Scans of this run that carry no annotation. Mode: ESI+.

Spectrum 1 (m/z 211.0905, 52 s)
>25% at m/z 168.0685 183.0900 196.0646 197.0703.
<25% at m/z 169.0748 70.0650 110.0553 133.0068 184.0882 182.0830.

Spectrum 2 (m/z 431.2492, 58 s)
>25% at m/z 217.1216.
<25% at m/z 187.1379 171.1065 218.1306 188.0712 318.1647 246.0818 125.1077 199.1059 70.0610.

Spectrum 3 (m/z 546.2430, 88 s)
>25% at m/z 332.1463.
<25% at m/z 235.0908 179.1194 205.0776 333.1486 320.0633 333.0671 157.0986 227.0797 316.2137.

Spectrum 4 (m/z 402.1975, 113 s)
>25% at m/z 187.0712 159.0775.
<25% at m/z 116.0686 143.1160 160.0794 128.0697 155.0839 255.0960 374.1376 87.0499.

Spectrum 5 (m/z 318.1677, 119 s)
>25% at m/z 300.1721 227.1208 244.1666.
<25% at m/z 125.0707 153.1009 301.1713 70.0642 130.0725 147.1135 120.0811.

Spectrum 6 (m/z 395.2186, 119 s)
>25% at m/z 266.1254 110.0707 155.0894 249.0983 217.1187.
<25% at m/z 221.1035 211.1461 314.1682 267.1259 296.1588.

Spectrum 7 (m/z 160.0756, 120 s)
>25% at m/z 160.0747.
<25% at m/z 117.0545 118.0633 130.0682 116.0457 115.0522 145.0515 95.0517.

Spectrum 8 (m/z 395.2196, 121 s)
>25% at m/z 110.0708 155.0921 266.1254 217.1181 249.0981.
<25% at m/z 70.0638 221.1042 267.1289 363.1794 181.0988.

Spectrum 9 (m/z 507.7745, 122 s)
>25% at m/z 217.1148 314.1703 363.1717 315.1749 266.1229.
<25% at m/z 155.0961 237.1172 339.2053 213.1258 345.1639.

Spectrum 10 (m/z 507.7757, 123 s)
>25% at m/z 217.1179 314.1758 266.1252 363.1785 474.2141.
<25% at m/z 345.1666 315.1757 473.2274 346.1561 110.0719.

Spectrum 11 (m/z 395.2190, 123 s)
>25% at m/z 266.1255 155.0936 110.0694 249.0964 217.1187.
<25% at m/z 183.1513 267.1246 218.1194 221.1052 328.1458.

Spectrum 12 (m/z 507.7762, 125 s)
>25% at m/z 217.1191 314.1727 266.1257 363.1780 345.1678 474.2089 237.1182 213.1230.
<25% at m/z 70.0635 191.0834.

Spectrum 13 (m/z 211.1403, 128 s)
>25% at m/z 196.0621 168.0678 197.0711 179.0600 183.0921 169.0756 154.0702.
<25% at m/z 138.1293 71.0663 181.0690.

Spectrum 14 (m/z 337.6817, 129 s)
>25% at m/z 244.1310 143.1164 233.1273 147.0720 70.0641 227.1003.
<25% at m/z 136.0783 228.1103 72.0802 130.0562.

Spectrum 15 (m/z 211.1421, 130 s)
>25% at m/z 168.0693 197.0720 196.0616.
<25% at m/z 183.0892 154.0759 138.1289 179.0590 169.0770 98.0597 183.1456.

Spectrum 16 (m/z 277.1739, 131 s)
>25% at m/z 183.1513 70.0652 169.1358 211.1446 86.0951 84.0442 227.1006.
<25% at m/z 130.0491 244.1278 147.0759.

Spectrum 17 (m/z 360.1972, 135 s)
>25% at m/z 229.1552.
<25% at m/z 70.0646 230.1607 181.0978 104.0511 183.1497 312.1982 201.1047 86.0928 184.1446.

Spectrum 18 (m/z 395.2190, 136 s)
>25% at m/z 266.1247 217.1181 110.0736 70.0637 155.0909 229.1537 363.1850.
<25% at m/z 183.1492 267.1242 249.1050.

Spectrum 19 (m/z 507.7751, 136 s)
>25% at m/z 217.1181 314.1721 474.2090 266.1245 346.1500 110.0729.
<25% at m/z 363.1763 213.1252 191.0814 209.0873.

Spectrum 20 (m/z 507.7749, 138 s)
>25% at m/z 217.1154 245.1075 213.1199 363.1841 346.1518 314.1687 266.1268 235.1257 476.2592 491.2366.

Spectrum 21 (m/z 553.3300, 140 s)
>25% at m/z 229.1544 230.1149 244.1325 245.1161 211.1468 183.1499 212.1022 325.1868 213.0930 440.2505.

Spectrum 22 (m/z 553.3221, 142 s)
>25% at m/z 229.1551 230.1137 212.1038 244.1268 211.1458 325.1917.
<25% at m/z 440.2533 245.1132 309.1502 183.1512.

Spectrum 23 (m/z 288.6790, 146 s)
>25% at m/z 223.1548 178.1345 110.0724.
<25% at m/z 167.0782 251.1480 195.0795 95.0606 83.0588 70.0667 179.1351.

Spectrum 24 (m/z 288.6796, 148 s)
>25% at m/z 110.0705 223.1551 178.1345 251.1521.
<25% at m/z 116.0697 179.1385 224.1597 181.1040 204.0748 95.0580.

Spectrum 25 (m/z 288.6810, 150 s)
>25% at m/z 110.0717 223.1567 178.1339 251.1517.
<25% at m/z 116.0707 70.0636 252.1443 154.0775 93.0448 206.1288.

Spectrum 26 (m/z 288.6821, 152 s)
>25% at m/z 110.0705 223.1549 178.1339.
<25% at m/z 251.1513 70.0633 111.0735 116.0703 83.0588 206.1292 95.0599.

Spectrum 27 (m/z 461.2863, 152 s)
>25% at m/z 263.1386 360.1962 361.1937 264.1433.
<25% at m/z 169.1331 197.1300 348.1915 229.1582 98.0579 70.0618.

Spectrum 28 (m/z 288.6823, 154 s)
>25% at m/z 110.0712 223.1557 178.1341.
<25% at m/z 116.0698 251.1472 70.0647 224.1573 179.1363 234.1250 206.1273.

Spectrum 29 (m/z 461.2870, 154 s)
>25% at m/z 263.1381 360.1948.
<25% at m/z 169.1322 264.1425 98.0585 197.1288 361.1938 364.2244 170.1326 216.1209.

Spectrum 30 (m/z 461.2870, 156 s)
>25% at m/z 263.1404 360.1965 264.1425.
<25% at m/z 169.1324 197.1294 362.2018 364.2235 251.1347 223.1584 195.1130.

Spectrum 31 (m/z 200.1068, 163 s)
>25% at m/z 184.0754 200.1067.
<25% at m/z 185.0799 168.0802 159.0734 172.0759 146.0512 186.0874 183.0704 145.0536.

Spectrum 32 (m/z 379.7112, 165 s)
>25% at m/z 217.1302 199.1080 171.1088 245.1342 344.1796.
<25% at m/z 143.1136 72.0799 227.1051 229.1137 169.1276.

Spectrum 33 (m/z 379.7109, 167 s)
>25% at m/z 217.1335 199.1032 143.1233.
<25% at m/z 227.1011 245.1268 268.1666 70.0665 169.0992 171.1107 229.1181.

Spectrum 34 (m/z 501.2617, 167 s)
>25% at m/z 230.1137 155.0817 337.2228 213.0859.
<25% at m/z 183.1479 233.1267 252.1343 261.1212 217.1315 231.1147.

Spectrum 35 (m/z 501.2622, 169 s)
>25% at m/z 230.1129 183.1482 213.0869 261.1270 229.0952.
<25% at m/z 155.0840 337.2257 252.1349 231.1186 217.1327.

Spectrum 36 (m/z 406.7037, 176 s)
>25% at m/z 136.0758 119.0518 229.1586 286.1664.
<25% at m/z 87.0558 221.0875 202.1035 335.1290 91.0494 131.0514.

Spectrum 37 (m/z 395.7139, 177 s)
>25% at m/z 261.1239 136.0733 233.1286 245.1260 217.1331 70.0666 120.0778 302.1490 155.0815 229.1541.

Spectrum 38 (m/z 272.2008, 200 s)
>25% at m/z 272.2004 184.0747 159.0687 270.1876.
<25% at m/z 172.0739 185.0832 173.0799 255.0751 115.0521 172.9961.

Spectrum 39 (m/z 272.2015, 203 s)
>25% at m/z 272.2004 270.1828 185.0822 172.0783 159.0696.
<25% at m/z 184.0744 186.0910 206.0460 253.0027 179.0647.

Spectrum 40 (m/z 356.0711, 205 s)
>25% at m/z 207.0568 253.0442 273.0506 237.0287 291.0650 255.0510 179.0612.
<25% at m/z 281.0382 182.0828 208.0561.

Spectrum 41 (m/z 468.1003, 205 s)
>25% at m/z 247.0476.
<25% at m/z 244.1673 207.0560 253.0444 262.0526 273.0555 225.0671 254.0326 237.0376 226.1676.

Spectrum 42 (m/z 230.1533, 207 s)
>25% at m/z 184.0743 228.1377 185.0814 175.0623 186.0894 168.0814 146.0587.
<25% at m/z 230.1563 159.0649 198.0909.

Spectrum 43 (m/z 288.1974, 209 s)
>25% at m/z 270.1873 288.1948 184.0768 286.1696.
<25% at m/z 186.0706 183.0750 172.0754 260.2320 159.0677 162.0583.

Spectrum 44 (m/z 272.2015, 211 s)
>25% at m/z 272.1999 270.1878 184.0748 159.0690.
<25% at m/z 185.0807 172.0757 200.1059 186.0892 198.0913 175.0527.

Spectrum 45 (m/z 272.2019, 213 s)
>25% at m/z 272.2006 270.1859 184.0766 159.0691.
<25% at m/z 172.0733 185.0815 186.0853 187.0905 175.0648 160.0683.

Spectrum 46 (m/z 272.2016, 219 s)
>25% at m/z 272.2003 184.0750 159.0652 270.1885 172.0748.
<25% at m/z 186.0873 185.0864 173.0772 160.0607 207.0521.

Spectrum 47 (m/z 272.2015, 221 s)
>25% at m/z 272.2012 270.1879 159.0682.
<25% at m/z 184.0743 172.0755 185.0812 200.1172 186.0926 198.0900 158.0597.

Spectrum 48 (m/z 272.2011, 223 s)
>25% at m/z 272.2020 270.1845 159.0658 184.0762.
<25% at m/z 185.0800 172.0777 186.0856 173.0792 160.0699 198.0925.

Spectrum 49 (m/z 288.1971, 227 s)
>25% at m/z 288.1986 159.0660 270.1857 184.0764 160.0681 286.1857 175.0673 172.0719 185.0805.
<25% at m/z 198.0861.

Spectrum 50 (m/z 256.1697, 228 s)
>25% at m/z 198.0895 159.0675 184.0744 186.0569 172.0778 185.0785 175.0624 183.0623 212.1087.
<25% at m/z 240.1294.

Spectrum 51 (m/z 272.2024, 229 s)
>25% at m/z 272.2013 270.1861 184.0766 159.0665 172.0760.
<25% at m/z 185.0826 186.0890 168.0816 158.0583 198.0909.

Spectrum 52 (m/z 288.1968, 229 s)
>25% at m/z 288.1982 286.1803 159.0665 175.0606.
<25% at m/z 198.0885 188.0658 158.0583 184.0750 172.0654 271.1906.

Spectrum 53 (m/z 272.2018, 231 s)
>25% at m/z 272.2017 270.1848 184.0741 159.0669.
<25% at m/z 172.0732 185.0796 186.0899 160.0731 168.0806 173.0807.

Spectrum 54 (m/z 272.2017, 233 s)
>25% at m/z 272.2006 270.1865 159.0670.
<25% at m/z 184.0766 172.0755 185.0823 186.0857 160.0674 198.0902 173.0767.

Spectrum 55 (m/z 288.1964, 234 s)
>25% at m/z 288.1966 286.1833 159.0676.
<25% at m/z 186.0598 198.0890 175.0655 184.0738 188.0739 185.0793 226.1199.

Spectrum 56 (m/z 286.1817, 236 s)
>25% at m/z 286.1790 175.0586 184.0752 159.0675 198.0881.
<25% at m/z 284.2030 212.1078 214.1218 130.0609 158.0562.

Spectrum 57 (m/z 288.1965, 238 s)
>25% at m/z 288.2005 286.1779 159.0683 175.0641.
<25% at m/z 198.0923 186.0821 172.0707 184.0729 160.0682 189.0726.

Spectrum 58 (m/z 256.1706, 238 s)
>25% at m/z 159.0665 172.0763 186.0548 184.0731 175.0609 146.0583 189.0726.
<25% at m/z 187.0534 198.0911 116.9951.

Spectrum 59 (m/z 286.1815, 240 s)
>25% at m/z 286.1825 184.0756 159.0648 175.0611.
<25% at m/z 198.0883 186.0592 284.2012 158.0612 212.1076 162.0535.

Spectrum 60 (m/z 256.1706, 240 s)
>25% at m/z 175.0632 159.0678 256.1670 186.0576 146.0579 172.0750 184.0766 185.0836 173.0832.
<25% at m/z 188.0661.

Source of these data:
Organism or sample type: Pseudomonas aeruginosa
MS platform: microTOF LC
Sample: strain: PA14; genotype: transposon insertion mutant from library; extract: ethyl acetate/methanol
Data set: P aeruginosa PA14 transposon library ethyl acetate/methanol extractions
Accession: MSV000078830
